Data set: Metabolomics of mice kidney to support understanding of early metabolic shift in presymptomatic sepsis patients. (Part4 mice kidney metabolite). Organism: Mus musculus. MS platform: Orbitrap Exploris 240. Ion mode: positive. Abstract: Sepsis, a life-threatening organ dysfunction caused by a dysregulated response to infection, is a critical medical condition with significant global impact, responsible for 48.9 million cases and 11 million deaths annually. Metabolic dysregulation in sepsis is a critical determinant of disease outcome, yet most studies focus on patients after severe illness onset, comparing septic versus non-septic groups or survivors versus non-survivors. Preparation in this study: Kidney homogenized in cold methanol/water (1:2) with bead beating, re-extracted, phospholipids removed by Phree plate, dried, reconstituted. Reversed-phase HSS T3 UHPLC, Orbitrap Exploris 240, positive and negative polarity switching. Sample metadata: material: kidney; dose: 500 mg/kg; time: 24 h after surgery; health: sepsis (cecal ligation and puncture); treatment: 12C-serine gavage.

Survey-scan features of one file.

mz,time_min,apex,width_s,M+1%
592.817,6.08,5.5e5,3,-
435.272,6.08,5.0e5,3,-
471.257,6.08,4.8e5,3,33
513.310,6.08,4.1e5,3,-
356.211,6.08,3.9e5,3,-
135.102,6.08,3.7e5,7,-
350.172,6.08,3.2e5,5,-
535.802,6.08,2.7e5,2,55
117.091,6.08,2.6e5,5,-
492.248,6.08,2.4e5,3,-
302.111,6.09,1.6e6,3,-
386.719,6.09,1.2e6,3,34
352.187,6.09,1.2e6,3,-
374.169,6.09,7.5e5,3,-
263.103,6.09,7.0e5,3,-
407.266,6.09,6.9e5,4,-
605.693,6.09,6.7e5,3,104
361.209,6.09,6.4e5,3,-
347.208,6.09,6.2e5,3,-
643.373,6.09,6.1e5,3,78
429.251,6.09,5.1e5,3,-
430.266,6.09,4.9e5,3,-
511.250,6.09,4.3e5,3,-
673.383,6.09,3.7e5,3,44
336.159,6.09,3.6e5,5,-
575.290,6.09,3.5e5,4,-
382.198,6.09,2.6e5,3,-
383.190,6.09,2.6e5,5,-
572.314,6.09,2.5e5,3,115
300.199,6.10,1.7e6,4,38
599.391,6.10,1.6e6,4,33
350.217,6.10,1.3e6,3,34
349.697,6.10,1.1e6,3,30
614.342,6.10,1.1e6,3,91
609.848,6.10,7.5e5,3,-
529.346,6.10,5.8e5,3,-
571.286,6.10,5.1e5,3,-
318.149,6.10,3.9e5,5,-
635.312,6.10,3.3e5,2,-
506.269,6.10,3.3e5,4,-
698.388,6.10,3.1e5,4,-
389.204,6.10,3.0e5,3,-
377.186,6.10,2.9e5,4,-
372.190,6.10,2.8e5,3,-
558.312,6.10,2.6e5,3,-
580.661,6.10,2.5e5,3,126
488.801,6.10,2.5e5,3,-
449.261,6.11,8.5e5,3,38
277.118,6.11,7.3e5,3,-
316.127,6.11,6.8e5,3,-
332.218,6.11,5.9e5,3,-
613.331,6.11,5.1e5,3,-
700.691,6.11,3.3e5,3,77
705.760,6.11,3.0e5,3,143
575.368,6.11,2.8e5,3,-
545.301,6.11,2.6e5,5,-
502.290,6.12,1.9e6,3,51
676.358,6.12,1.8e6,3,69
359.265,6.12,1.8e6,3,19
574.329,6.12,1.1e6,4,62
601.331,6.12,9.3e5,3,70
261.145,6.12,8.7e5,3,-
430.303,6.12,4.3e5,4,-
276.181,6.12,3.5e5,3,-
222.149,6.12,2.8e5,3,-
433.302,6.12,2.6e5,4,-
223.108,6.13,1.9e6,3,-
484.733,6.13,1.1e6,3,47
322.176,6.13,9.2e5,3,-
401.251,6.13,9.0e5,3,-
164.074,6.13,8.6e5,3,-
408.235,6.13,7.3e5,3,39
257.093,6.13,7.3e5,3,-
225.121,6.13,6.8e5,5,-
393.222,6.13,6.5e5,2,-
285.124,6.13,6.1e5,3,-
458.309,6.13,5.6e5,4,-
570.308,6.13,5.4e5,4,116
576.336,6.13,5.1e5,3,-
727.374,6.13,4.7e5,3,-
670.020,6.13,4.5e5,3,135
306.148,6.13,4.2e5,3,-
465.275,6.13,4.1e5,2,-
515.331,6.13,3.9e5,4,-
150.058,6.13,3.8e5,6,-
320.164,6.13,3.7e5,4,-
345.213,6.13,3.5e5,8,-
507.309,6.13,2.7e5,3,-
640.839,6.15,1.8e6,3,64
556.831,6.15,1.6e6,3,67
474.293,6.15,1.0e6,2,-
283.176,6.15,9.8e5,3,-
414.236,6.15,9.4e5,3,65
520.317,6.15,8.9e5,2,-
132.102,6.15,7.8e5,4,-
585.963,6.15,5.3e5,3,-
598.017,6.15,4.9e5,3,109
314.181,6.15,4.8e5,3,-
190.107,6.15,4.5e5,3,-
600.857,6.15,4.5e5,3,-
